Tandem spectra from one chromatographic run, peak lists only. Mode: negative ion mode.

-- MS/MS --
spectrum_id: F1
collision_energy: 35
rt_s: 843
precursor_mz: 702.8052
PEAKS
304.9145 = 999; 174.9558 = 984; 164.9274 = 629; 305.3285 = 485; 670.7881 = 485
294.8849 = 479; 289.0030 = 461; 423.4984 = 447; 113.9457 = 388

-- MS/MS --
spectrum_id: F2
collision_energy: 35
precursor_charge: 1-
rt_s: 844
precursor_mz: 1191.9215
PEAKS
1055.8666 = 999; 1013.8213 = 998; 703.3693 = 167; 1139.4758 = 162; 708.0925 = 159
446.8299 = 154; 1148.2646 = 151; 549.3463 = 142; 629.6215 = 139; 178.9434 = 137
498.4982 = 133; 193.0336 = 123; 187.9785 = 114; 114.8428 = 93; 111.8411 = 85

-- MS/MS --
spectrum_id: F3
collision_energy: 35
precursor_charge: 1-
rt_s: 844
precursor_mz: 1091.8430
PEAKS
932.2042 = 999; 522.5264 = 928; 478.4756 = 906; 135.8405 = 600

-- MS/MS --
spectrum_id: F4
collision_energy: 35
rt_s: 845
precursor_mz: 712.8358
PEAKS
304.9146 = 999; 174.9557 = 581; 372.9004 = 304; 586.0665 = 288; 579.0385 = 280
326.7353 = 262; 559.4163 = 255; 241.9926 = 236; 257.3174 = 230; 87.0085 = 229
201.0321 = 216

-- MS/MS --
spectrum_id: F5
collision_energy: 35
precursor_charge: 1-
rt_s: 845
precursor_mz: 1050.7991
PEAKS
702.4069 = 999; 869.1215 = 958; 233.1025 = 769; 122.8359 = 763; 189.0399 = 744

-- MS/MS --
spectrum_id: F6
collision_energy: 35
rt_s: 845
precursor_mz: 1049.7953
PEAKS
240.1778 = 999; 227.8574 = 968; 210.2405 = 896; 175.8040 = 822

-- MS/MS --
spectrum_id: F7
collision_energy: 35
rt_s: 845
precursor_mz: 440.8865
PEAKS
174.9550 = 999; 304.9122 = 801; 146.9602 = 229; 166.8907 = 55; 146.0433 = 49
119.9063 = 48

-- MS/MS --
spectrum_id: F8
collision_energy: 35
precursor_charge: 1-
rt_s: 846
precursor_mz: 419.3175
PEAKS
357.2819 = 999; 148.9487 = 516; 366.9357 = 314; 196.9198 = 286; 122.8456 = 275
292.9818 = 243; 89.9104 = 240; 130.9439 = 232; 296.7197 = 230; 314.0225 = 227

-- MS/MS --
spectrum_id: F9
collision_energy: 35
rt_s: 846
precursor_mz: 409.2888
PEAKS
210.0703 = 999; 245.1038 = 987; 80.0044 = 943; 74.9279 = 862; 267.3000 = 810

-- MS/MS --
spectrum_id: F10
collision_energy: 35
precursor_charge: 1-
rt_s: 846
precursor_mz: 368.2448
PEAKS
324.0916 = 999; 224.0755 = 874; 296.0970 = 626; 90.0868 = 421; 103.0102 = 370
78.9915 = 353

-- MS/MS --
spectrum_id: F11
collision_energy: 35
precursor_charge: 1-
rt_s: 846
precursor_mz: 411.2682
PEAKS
78.9182 = 999; 92.9114 = 454; 362.7963 = 394; 319.9238 = 381; 85.9029 = 363
111.0604 = 316

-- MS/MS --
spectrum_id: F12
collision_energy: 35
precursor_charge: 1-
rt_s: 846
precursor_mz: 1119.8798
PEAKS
941.7795 = 999; 1055.8665 = 77; 290.7088 = 49; 554.7578 = 47; 385.9586 = 47
610.5894 = 47; 223.8265 = 46; 260.0429 = 45; 295.8329 = 45; 233.2206 = 42
455.5413 = 42; 199.1510 = 39; 154.0514 = 38; 122.8457 = 35; 127.0235 = 31
106.9526 = 30; 114.0234 = 25

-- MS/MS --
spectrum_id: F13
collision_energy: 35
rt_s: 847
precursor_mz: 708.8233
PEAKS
164.9274 = 999; 174.9561 = 836; 368.8895 = 554; 232.9148 = 364; 609.1116 = 356
107.0903 = 345; 209.2558 = 320; 284.0684 = 315; 440.7470 = 307; 129.8579 = 277

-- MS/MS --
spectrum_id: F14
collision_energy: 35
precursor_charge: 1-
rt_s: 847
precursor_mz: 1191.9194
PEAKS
1013.8204 = 999; 1055.8622 = 853; 997.7866 = 297; 893.9763 = 185; 977.2538 = 170
1015.8001 = 165; 990.0494 = 155; 796.8691 = 144; 194.7712 = 135; 122.8726 = 134
122.9878 = 122; 200.8544 = 121; 166.8799 = 114; 118.8740 = 107; 143.0573 = 102
109.9162 = 93

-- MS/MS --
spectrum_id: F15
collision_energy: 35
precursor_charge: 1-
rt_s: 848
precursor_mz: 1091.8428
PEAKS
428.9395 = 999; 307.1561 = 883; 572.6778 = 863; 603.4261 = 851; 567.3199 = 848
367.9899 = 832; 315.6919 = 807; 315.0938 = 747; 187.0150 = 707; 175.8690 = 650
174.1118 = 610; 162.1604 = 606; 131.0889 = 602; 155.9809 = 569; 120.0380 = 568
103.8679 = 425

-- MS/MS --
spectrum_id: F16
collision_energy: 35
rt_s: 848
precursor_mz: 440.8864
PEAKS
174.9550 = 999; 304.9124 = 818; 146.9603 = 263; 143.9692 = 66; 295.7892 = 65
411.6991 = 60; 201.0719 = 56; 192.1038 = 56

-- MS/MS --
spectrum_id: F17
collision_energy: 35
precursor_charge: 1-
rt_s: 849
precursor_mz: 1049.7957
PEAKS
535.8006 = 999; 823.9675 = 939; 614.8782 = 918; 525.0534 = 872; 132.9275 = 626

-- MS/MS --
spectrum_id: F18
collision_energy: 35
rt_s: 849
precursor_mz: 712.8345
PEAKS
304.9144 = 999; 174.9563 = 578; 372.9002 = 325; 651.7969 = 202; 316.1362 = 169
174.9039 = 163; 280.8065 = 160; 288.2838 = 159; 297.9745 = 157; 340.8026 = 157
616.1497 = 154; 491.2509 = 152; 154.0815 = 151; 585.7967 = 147; 237.9143 = 144
283.8186 = 143

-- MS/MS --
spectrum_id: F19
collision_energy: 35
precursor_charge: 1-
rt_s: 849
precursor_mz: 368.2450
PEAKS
324.0918 = 999; 296.0966 = 679; 310.0174 = 312; 224.0752 = 270; 120.0172 = 266
64.9232 = 260; 291.8337 = 247; 96.9663 = 228

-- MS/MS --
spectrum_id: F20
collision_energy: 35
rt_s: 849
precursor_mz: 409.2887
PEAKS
173.4054 = 999; 173.3977 = 133; 173.4134 = 126; 333.5867 = 110; 99.4924 = 97
303.7186 = 88; 115.0119 = 86; 205.5798 = 85; 68.5410 = 83; 106.8979 = 82

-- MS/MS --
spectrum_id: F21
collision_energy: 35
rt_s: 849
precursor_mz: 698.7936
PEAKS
174.9562 = 999; 164.9268 = 899; 122.8831 = 783; 138.0919 = 760; 529.0484 = 753
624.1368 = 750; 186.0967 = 697

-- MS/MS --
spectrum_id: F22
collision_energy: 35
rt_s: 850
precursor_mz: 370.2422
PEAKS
173.4082 = 999; 112.9848 = 364; 152.3491 = 200; 90.6666 = 186; 228.3153 = 184
188.6663 = 183; 99.2868 = 181; 68.8725 = 178; 95.4402 = 175; 122.8535 = 164
317.5796 = 164; 89.6683 = 163; 96.9225 = 162; 67.5742 = 152; 92.2655 = 152
96.3354 = 152; 91.1640 = 148; 90.1549 = 142

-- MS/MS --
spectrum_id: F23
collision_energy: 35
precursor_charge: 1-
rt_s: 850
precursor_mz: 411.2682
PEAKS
78.9182 = 999; 70.8838 = 249; 252.1866 = 248; 179.0109 = 247; 112.0480 = 245
167.0083 = 245; 212.0677 = 242; 68.9418 = 236

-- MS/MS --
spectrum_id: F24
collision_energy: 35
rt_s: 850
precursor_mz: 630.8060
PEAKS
174.9553 = 999; 242.9415 = 972; 459.2758 = 772; 345.8309 = 742; 232.9137 = 697
152.1082 = 685; 97.0907 = 653; 587.1852 = 632; 164.9262 = 627; 513.0861 = 613
105.8927 = 610

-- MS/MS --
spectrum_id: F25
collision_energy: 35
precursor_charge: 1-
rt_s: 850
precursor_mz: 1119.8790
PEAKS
941.7798 = 999; 1055.8702 = 103; 687.4857 = 68; 931.9065 = 49; 700.6745 = 45
478.5424 = 43; 959.6888 = 42; 242.7667 = 41; 180.9061 = 40; 554.7786 = 38
174.1655 = 36

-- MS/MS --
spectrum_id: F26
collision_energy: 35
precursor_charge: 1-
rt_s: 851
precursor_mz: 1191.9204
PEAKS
1013.8202 = 999; 1055.8658 = 881; 997.7853 = 259; 1025.8213 = 172; 1073.5869 = 127
498.1739 = 121; 646.9799 = 119; 273.7621 = 118; 295.3618 = 115; 609.7407 = 110
282.9887 = 109; 443.6877 = 106; 158.8343 = 90

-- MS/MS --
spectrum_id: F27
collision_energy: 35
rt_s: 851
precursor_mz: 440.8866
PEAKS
174.9551 = 999; 304.9123 = 844; 146.9603 = 326; 379.0449 = 66; 426.9617 = 64
167.8749 = 64; 93.1255 = 63; 250.8775 = 59; 133.9913 = 59; 91.1150 = 57
269.3314 = 55; 254.2700 = 53; 175.0011 = 53; 166.1096 = 53

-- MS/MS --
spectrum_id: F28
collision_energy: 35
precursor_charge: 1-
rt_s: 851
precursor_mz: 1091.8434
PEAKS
1066.5800 = 999; 114.8478 = 844; 419.7628 = 832; 259.3131 = 758; 172.8893 = 757
149.8953 = 745; 253.0262 = 708; 191.1239 = 700; 167.1974 = 648; 110.1435 = 507
108.0909 = 489

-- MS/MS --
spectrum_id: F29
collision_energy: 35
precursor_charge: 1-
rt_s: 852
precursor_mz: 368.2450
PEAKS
324.0915 = 999; 296.0964 = 710; 224.0760 = 544; 174.0528 = 360

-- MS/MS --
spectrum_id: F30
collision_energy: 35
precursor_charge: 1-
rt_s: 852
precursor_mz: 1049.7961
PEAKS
837.1102 = 999; 783.9368 = 914; 367.4057 = 885; 716.5109 = 880; 938.8510 = 880
652.1547 = 844; 863.8510 = 833; 400.3455 = 789; 247.0052 = 769; 201.0706 = 718
104.9234 = 456

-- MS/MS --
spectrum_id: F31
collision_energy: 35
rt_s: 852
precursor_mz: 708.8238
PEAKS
174.9558 = 999; 232.9146 = 944; 164.9268 = 704; 242.9436 = 539; 172.0586 = 479
594.7725 = 477; 489.0258 = 459; 453.2805 = 419; 277.0527 = 417; 702.0270 = 406
296.2991 = 404; 177.1292 = 394; 599.8151 = 382; 168.1689 = 375; 139.0242 = 375
133.0287 = 373; 611.0599 = 354

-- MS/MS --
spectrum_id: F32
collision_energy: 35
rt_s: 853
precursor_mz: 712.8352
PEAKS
304.9146 = 999; 174.9561 = 668; 322.8786 = 248; 143.8515 = 228; 421.8802 = 215
372.9018 = 211; 220.2594 = 204; 124.1132 = 202; 280.3364 = 199; 154.9030 = 191
91.0060 = 187; 351.2367 = 186; 127.0235 = 183; 194.1748 = 179

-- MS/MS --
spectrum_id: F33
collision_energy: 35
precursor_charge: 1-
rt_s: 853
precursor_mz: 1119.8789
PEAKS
941.7803 = 999; 1055.8635 = 93; 1075.3920 = 58; 687.4817 = 57; 1090.9984 = 55
549.6853 = 51; 156.8624 = 49; 431.0536 = 47; 353.4131 = 46; 122.8455 = 44
157.1847 = 38; 166.0920 = 38; 143.0318 = 36; 125.0584 = 36

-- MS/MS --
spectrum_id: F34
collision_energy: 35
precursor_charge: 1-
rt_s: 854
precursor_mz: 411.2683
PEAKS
78.9183 = 999; 139.0061 = 401; 149.9553 = 333; 101.9888 = 299; 90.9594 = 298
102.0381 = 267

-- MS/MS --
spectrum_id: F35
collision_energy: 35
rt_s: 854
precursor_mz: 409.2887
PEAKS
293.8800 = 999; 92.0032 = 991; 113.9577 = 986; 358.6588 = 931

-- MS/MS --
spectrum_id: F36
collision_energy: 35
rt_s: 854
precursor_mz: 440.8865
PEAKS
174.9550 = 999; 304.9122 = 806; 146.9604 = 332; 342.1004 = 67; 158.8474 = 62
316.3411 = 60; 122.8958 = 59; 353.0179 = 58; 202.0204 = 57; 176.9714 = 56
310.9461 = 53

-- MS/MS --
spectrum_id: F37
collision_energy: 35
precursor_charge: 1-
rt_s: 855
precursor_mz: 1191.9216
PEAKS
1014.8209 = 999; 1056.8690 = 568; 970.9273 = 152; 622.5590 = 151; 299.3503 = 149
998.7746 = 141; 1101.5045 = 139; 690.2365 = 133; 533.1494 = 131; 383.8737 = 131
169.0879 = 115; 206.2522 = 114; 122.8666 = 102; 122.1405 = 84

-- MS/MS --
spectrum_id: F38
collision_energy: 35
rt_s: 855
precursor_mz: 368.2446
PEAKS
324.0916 = 999; 224.0763 = 515; 288.2731 = 379; 122.8763 = 354; 199.0443 = 329
187.0802 = 318; 252.9948 = 300

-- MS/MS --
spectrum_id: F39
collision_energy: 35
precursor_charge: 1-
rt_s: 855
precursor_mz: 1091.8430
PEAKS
747.1942 = 999; 847.7743 = 883; 702.2500 = 872; 328.1310 = 846; 545.5425 = 824
306.9026 = 788; 250.2746 = 751; 133.9330 = 614; 149.1682 = 599

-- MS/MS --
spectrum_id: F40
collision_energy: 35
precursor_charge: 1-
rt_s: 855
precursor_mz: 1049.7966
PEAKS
565.7272 = 999; 450.2827 = 997; 704.4407 = 980; 440.9563 = 971; 318.0301 = 901
377.7263 = 877; 121.8597 = 588; 110.0383 = 539; 115.0693 = 528

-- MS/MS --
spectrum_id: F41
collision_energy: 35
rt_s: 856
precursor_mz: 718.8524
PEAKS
174.9562 = 999; 242.9428 = 393; 310.9314 = 376; 672.3632 = 376; 378.9181 = 346
167.0618 = 249; 195.2274 = 247; 351.3332 = 243; 293.0463 = 241; 547.3525 = 233
164.2076 = 231; 450.6782 = 229; 173.0772 = 227

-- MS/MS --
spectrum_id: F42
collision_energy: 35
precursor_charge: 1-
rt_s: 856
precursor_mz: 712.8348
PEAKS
304.9141 = 999; 174.9561 = 524; 440.8879 = 261; 569.6579 = 202; 519.9883 = 198
685.9996 = 196; 318.0236 = 194

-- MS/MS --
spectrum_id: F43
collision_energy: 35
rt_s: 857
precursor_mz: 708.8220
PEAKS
174.9558 = 999; 164.9271 = 929; 368.8892 = 775; 472.2860 = 426; 147.1322 = 408
373.4155 = 371; 110.0350 = 370

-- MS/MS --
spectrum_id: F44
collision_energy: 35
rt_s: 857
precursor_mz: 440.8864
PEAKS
174.9550 = 999; 304.9123 = 892; 146.9602 = 311; 166.1329 = 73; 374.8522 = 70
105.9193 = 69; 360.0288 = 66; 79.9151 = 63; 78.9218 = 61; 181.2357 = 61
119.9282 = 60; 79.9508 = 57

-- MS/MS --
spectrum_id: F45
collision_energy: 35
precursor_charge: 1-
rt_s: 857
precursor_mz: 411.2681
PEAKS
78.9182 = 999; 255.8213 = 310; 300.7143 = 276; 342.9954 = 251

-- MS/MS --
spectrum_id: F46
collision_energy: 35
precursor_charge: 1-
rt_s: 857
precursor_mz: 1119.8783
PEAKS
941.7807 = 999; 1055.8689 = 70; 1073.7992 = 60; 382.1267 = 60; 870.0953 = 59
928.0269 = 56; 719.9117 = 55; 290.0850 = 53; 596.8589 = 53; 371.6891 = 52
433.9165 = 49; 730.1206 = 49; 305.1154 = 46; 146.1024 = 41; 142.8781 = 39
122.8402 = 35

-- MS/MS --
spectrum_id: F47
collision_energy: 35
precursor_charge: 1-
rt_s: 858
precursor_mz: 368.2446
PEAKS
324.0911 = 999; 224.0760 = 656; 296.0974 = 481; 331.3102 = 274; 148.1669 = 260

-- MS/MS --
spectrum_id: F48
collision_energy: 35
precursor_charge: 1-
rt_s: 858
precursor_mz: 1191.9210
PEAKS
1013.8192 = 999; 1055.8678 = 626; 1129.6635 = 148; 997.7838 = 134; 640.9031 = 120
700.8047 = 119; 268.9159 = 114; 759.5251 = 113; 266.7958 = 110; 185.8181 = 105
384.9947 = 105; 188.0237 = 90; 118.8554 = 77

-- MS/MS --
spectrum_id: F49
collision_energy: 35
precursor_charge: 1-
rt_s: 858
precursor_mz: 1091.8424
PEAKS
491.2266 = 999; 471.4723 = 758; 364.1256 = 734; 553.2111 = 723; 831.6259 = 686
216.1759 = 674; 196.7705 = 612; 186.0571 = 604; 104.0153 = 414

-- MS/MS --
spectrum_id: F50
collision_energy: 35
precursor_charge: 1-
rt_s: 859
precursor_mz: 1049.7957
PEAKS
854.5795 = 999; 858.7972 = 983; 883.2534 = 891; 561.5552 = 859; 180.1398 = 763
181.1044 = 737; 194.8443 = 649; 121.0402 = 601; 119.1247 = 535; 111.0402 = 520

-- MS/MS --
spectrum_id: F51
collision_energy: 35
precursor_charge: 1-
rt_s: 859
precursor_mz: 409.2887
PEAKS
173.4063 = 999; 147.3172 = 480; 147.3068 = 433; 147.2974 = 183; 147.3253 = 176
282.5743 = 155; 147.3439 = 152; 105.2719 = 150; 373.2781 = 148; 164.7144 = 135
169.5730 = 134; 147.3341 = 134; 185.5435 = 133; 286.7839 = 125; 302.7913 = 119
147.2896 = 118; 99.2010 = 113; 85.3110 = 113

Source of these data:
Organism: Homo sapiens
MS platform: Obitrap ID-X Tribrid
Decomposition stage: Fresh
Clinical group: deceased body donor
Time: 2-10 days (fresh, pre-placement)
Material: tibial bone
Method: HILIC, negative ESI, metabolomics
Data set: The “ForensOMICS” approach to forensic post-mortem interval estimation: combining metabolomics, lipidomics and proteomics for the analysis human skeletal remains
